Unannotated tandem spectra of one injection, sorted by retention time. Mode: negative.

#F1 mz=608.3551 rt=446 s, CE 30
strong (>30%): 152.9958 608.3598
medium (5-30%): 78.9589 101.9675 137.1210 140.0960 164.9408 209.7901 283.2646 324.0862 409.0275 438.2962 469.3126

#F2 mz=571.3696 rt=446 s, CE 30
strong (>30%): 283.2644 284.2677 285.2705 286.2741 511.3498
medium (5-30%): 78.9589 224.0695 225.0723 226.0737 509.3439 510.3453

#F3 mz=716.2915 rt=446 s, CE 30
strong (>30%): 90.9336 146.9232
medium (5-30%): 78.9589 98.9713 192.9299 475.5430

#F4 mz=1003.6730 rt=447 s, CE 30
strong (>30%): 283.2642
medium (5-30%): 290.7582 480.3076
weak (<5%): 590.0412 649.3500

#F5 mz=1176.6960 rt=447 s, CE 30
strong (>30%): 61.9880 283.2650
medium (5-30%): 121.0253 128.9594 129.9765 306.0252 309.8165 526.0109 918.8536

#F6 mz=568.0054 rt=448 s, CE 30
strong (>30%): 283.2642 508.3404
medium (5-30%): 224.0694

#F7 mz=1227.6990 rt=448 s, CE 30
strong (>30%): 112.9857
medium (5-30%): 50.0421 234.1459 726.3832

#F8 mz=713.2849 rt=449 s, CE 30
strong (>30%): 78.9590 314.0104 342.0053 564.2746 653.2604
medium (5-30%): 77.1064 233.9126 258.9034 337.3305 550.6599

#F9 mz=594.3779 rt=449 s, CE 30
strong (>30%): 309.2800 534.3580
medium (5-30%): 224.0693 283.2639
weak (<5%): 131.0345

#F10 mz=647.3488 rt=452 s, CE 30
strong (>30%): 78.9590 124.0071 357.0901 647.3456
medium (5-30%): 85.9795 96.9697 111.9330 119.0715 370.9139 472.5440

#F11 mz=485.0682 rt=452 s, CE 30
strong (>30%): 230.9788 248.9889 288.2935 307.0115 367.0264 387.0338
medium (5-30%): 94.9942 96.9924 157.0925 240.9989 327.0150

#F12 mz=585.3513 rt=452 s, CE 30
strong (>30%): 61.9881
weak (<5%): 283.2637

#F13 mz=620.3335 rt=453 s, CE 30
strong (>30%): 96.9695
medium (5-30%): 61.9882 78.9590 96.9603

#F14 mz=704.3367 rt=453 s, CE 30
strong (>30%): 112.9856
weak (<5%): 180.9734

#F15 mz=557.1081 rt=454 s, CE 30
strong (>30%): 89.0428
weak (<5%): 155.0146

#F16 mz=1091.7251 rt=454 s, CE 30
strong (>30%): 283.2643 508.3405
medium (5-30%): 224.0696

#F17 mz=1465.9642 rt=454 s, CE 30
strong (>30%): 76.7443 77.7747 87.1891 109.9496 130.4974 271.5175 708.7675 1069.5520

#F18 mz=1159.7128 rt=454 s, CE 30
strong (>30%): 112.9856
medium (5-30%): 283.2651 508.3411
weak (<5%): 638.5190

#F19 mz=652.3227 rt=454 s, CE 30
strong (>30%): 128.9597 283.2637 508.3423
medium (5-30%): 61.9879 89.1166 102.8769 128.0353 215.0948 224.0705 336.9661

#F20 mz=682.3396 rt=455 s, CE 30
strong (>30%): 115.9207 158.9761
medium (5-30%): 130.9838
weak (<5%): 490.4001

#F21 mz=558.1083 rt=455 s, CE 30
strong (>30%): 283.2643 508.3408
medium (5-30%): 89.0427 224.0694

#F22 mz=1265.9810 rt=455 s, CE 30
strong (>30%): 53.9212 164.0257 234.1507 265.2179 783.4354 936.9717

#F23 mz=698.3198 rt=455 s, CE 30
strong (>30%): 146.9614 174.9560

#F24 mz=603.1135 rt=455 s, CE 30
strong (>30%): 89.0428
medium (5-30%): 96.9924 155.0151 307.0101 327.0172 367.0265 387.0344
weak (<5%): 248.9885 557.1080

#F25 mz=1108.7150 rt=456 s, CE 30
strong (>30%): 61.9880
medium (5-30%): 193.1308 459.3055 701.4396 799.9846 939.1433

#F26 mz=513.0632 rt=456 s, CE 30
strong (>30%): 66.0669 66.0712 330.1735 341.2597 394.8885

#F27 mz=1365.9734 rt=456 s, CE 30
strong (>30%): 102.8764 197.7793 313.1590 653.3909 824.1535

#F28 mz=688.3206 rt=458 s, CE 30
strong (>30%): 96.9696 164.9573
medium (5-30%): 78.9587 164.8897 164.9275 412.3791
weak (<5%): 102.0737 148.9769 195.8085 342.9696

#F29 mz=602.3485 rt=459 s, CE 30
strong (>30%): 61.9881 89.0428
medium (5-30%): 367.0289 387.0358

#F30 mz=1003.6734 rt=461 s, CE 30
strong (>30%): 283.2643 480.3089
weak (<5%): 196.0377

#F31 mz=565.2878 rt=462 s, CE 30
strong (>30%): 283.2642
medium (5-30%): 61.9880 196.0384 284.2682 480.3128 565.2855

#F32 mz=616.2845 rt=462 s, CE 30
strong (>30%): 283.2643 480.3097
medium (5-30%): 196.0378
weak (<5%): 283.2954

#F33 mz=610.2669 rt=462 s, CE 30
strong (>30%): 78.9590 164.9271 196.0381 298.0006 403.1933 564.2608
medium (5-30%): 70.9293 223.9636 279.9888 431.0328

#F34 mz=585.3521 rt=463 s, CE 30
strong (>30%): 61.9880 277.1223
medium (5-30%): 146.0824

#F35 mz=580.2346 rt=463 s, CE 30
strong (>30%): 78.9589 152.9957 196.8945 283.2638 580.2369
medium (5-30%): 99.9259 115.9206 141.9601 179.8908 180.8996 181.9066 222.9343 235.9177 266.0851 284.2671 285.2702 420.1143 429.8143 503.1907 520.1876 544.2133 562.2287

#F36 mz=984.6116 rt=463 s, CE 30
strong (>30%): 283.2642 284.2683
medium (5-30%): 61.9880 196.0382 480.3097 481.3131

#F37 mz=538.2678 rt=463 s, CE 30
strong (>30%): 283.2642
medium (5-30%): 196.0377 480.3083 538.2670

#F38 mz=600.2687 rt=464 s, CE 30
strong (>30%): 283.2644
medium (5-30%): 78.9591 96.9600 196.0387 480.3090
weak (<5%): 284.2701 564.2335

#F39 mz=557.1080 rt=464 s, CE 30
strong (>30%): 89.0428
medium (5-30%): 476.8593
weak (<5%): 84.0368 133.9828 510.8181

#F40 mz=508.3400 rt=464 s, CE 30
strong (>30%): 283.2642
medium (5-30%): 224.0693 508.3405

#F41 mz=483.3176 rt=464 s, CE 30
strong (>30%): 284.2678 285.2708 286.2733 483.3174
medium (5-30%): 78.9589 196.0378 197.0419 198.0419 283.2641

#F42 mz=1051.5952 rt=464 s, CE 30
strong (>30%): 283.2640
medium (5-30%): 326.8144 375.8740 480.3080 1046.6382
weak (<5%): 121.0911 196.0379 244.8705 251.0221

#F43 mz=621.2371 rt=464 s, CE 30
strong (>30%): 78.9590 308.9714 357.0889 473.2003 529.2252
medium (5-30%): 61.9879 96.9697 179.8930 196.8944 232.9552 280.9760 322.0537 412.4194 501.2005

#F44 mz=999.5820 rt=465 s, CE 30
strong (>30%): 283.2644 480.3100
medium (5-30%): 196.0383
weak (<5%): 78.9591 150.0931 341.2875 725.8536

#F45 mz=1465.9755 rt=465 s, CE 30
strong (>30%): 283.2638 284.2678 480.3087
medium (5-30%): 55.9745 74.1066 91.0354 101.9288 196.0381 319.1291 424.1894 440.6608 481.3101 1348.9774
weak (<5%): 51.0314

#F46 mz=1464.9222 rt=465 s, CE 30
strong (>30%): 283.2646
medium (5-30%): 480.3108
weak (<5%): 196.0385

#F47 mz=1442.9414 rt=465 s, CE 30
strong (>30%): 283.2643 480.3083
medium (5-30%): 196.0383
weak (<5%): 1375.5663 1396.6678

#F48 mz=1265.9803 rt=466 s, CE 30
strong (>30%): 67.1003 135.9036 151.9491 319.7344 341.2232 467.8794

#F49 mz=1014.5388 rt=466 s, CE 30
strong (>30%): 59.1307 60.1713 64.2612 65.2988 79.3073 143.9743 146.6762 183.2887 239.6865 250.4937 345.3298 624.0691

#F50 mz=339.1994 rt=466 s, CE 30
strong (>30%): 339.1998
weak (<5%): 59.0487 102.1178 183.0118

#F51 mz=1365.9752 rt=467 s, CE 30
strong (>30%): 66.0458 100.9671 107.9565 362.9183 576.2881 640.7314 673.7922

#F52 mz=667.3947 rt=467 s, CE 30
strong (>30%): 283.2642 480.3077
medium (5-30%): 78.9589 196.0387
weak (<5%): 143.0715

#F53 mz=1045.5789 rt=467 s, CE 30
strong (>30%): 331.9630 467.0495
medium (5-30%): 71.0165 449.0417

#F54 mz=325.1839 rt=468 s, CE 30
strong (>30%): 325.1843
weak (<5%): 146.9877 183.0119

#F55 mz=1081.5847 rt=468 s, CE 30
strong (>30%): 283.2649
medium (5-30%): 96.9606 115.9206 133.0845 232.9433 480.3115 499.6077 522.9666 531.6940 600.2670 806.1442

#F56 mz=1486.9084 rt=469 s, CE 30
strong (>30%): 283.2651 480.3084
medium (5-30%): 50.9040 60.0631 149.9243 196.0381 284.2671 342.0432 464.0439 832.6787

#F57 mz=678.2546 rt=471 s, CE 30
strong (>30%): 196.0378 564.2601
medium (5-30%): 59.9449 75.9321 76.0170 84.0056 90.9871 95.0305 111.9027 165.8029 185.2147 212.2525 279.9930 298.0004 325.9963 413.2237

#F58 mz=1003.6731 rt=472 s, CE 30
strong (>30%): 283.2641 480.3096
medium (5-30%): 196.0380

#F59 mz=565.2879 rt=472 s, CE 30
strong (>30%): 283.2642
medium (5-30%): 61.9881 196.0383 284.2679 480.3097 565.2878
weak (<5%): 78.9590

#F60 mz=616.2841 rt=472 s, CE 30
strong (>30%): 283.2643 480.3093
medium (5-30%): 196.0382
weak (<5%): 78.9590 548.2977

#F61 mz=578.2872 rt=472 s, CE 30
strong (>30%): 283.2643 480.3096
medium (5-30%): 96.9600 196.0374

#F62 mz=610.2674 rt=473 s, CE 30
strong (>30%): 78.9589 164.9272 196.0381 298.0010 403.1918 564.2623
medium (5-30%): 140.0106 223.9639 263.2871 283.2646 509.4186
weak (<5%): 52.9884

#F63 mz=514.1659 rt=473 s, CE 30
strong (>30%): 99.9255 115.9206 116.9283
medium (5-30%): 247.7393

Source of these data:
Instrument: Thermo Q Exactive Orbitrap
Study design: Heart lipidomics of wild type and CHCHD10 S55L heterozygous knock-in mice fed a control or high fat diet from in utero until 75 days. The study tests how high fat diet alters the heart lipid profile in mutant versus wild type mice.
Run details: run type: pooled QC; method: negative mode; material: Heart; genotype: CHCHD10 S55L Het; chromatography: Reversed phase; Imtakt Cadenza CD-C18 (150 x 2.1mm, 3um)
Dataset: Effect of high fat diet on heart lipidome in CHCHD10 mutant mice
Repository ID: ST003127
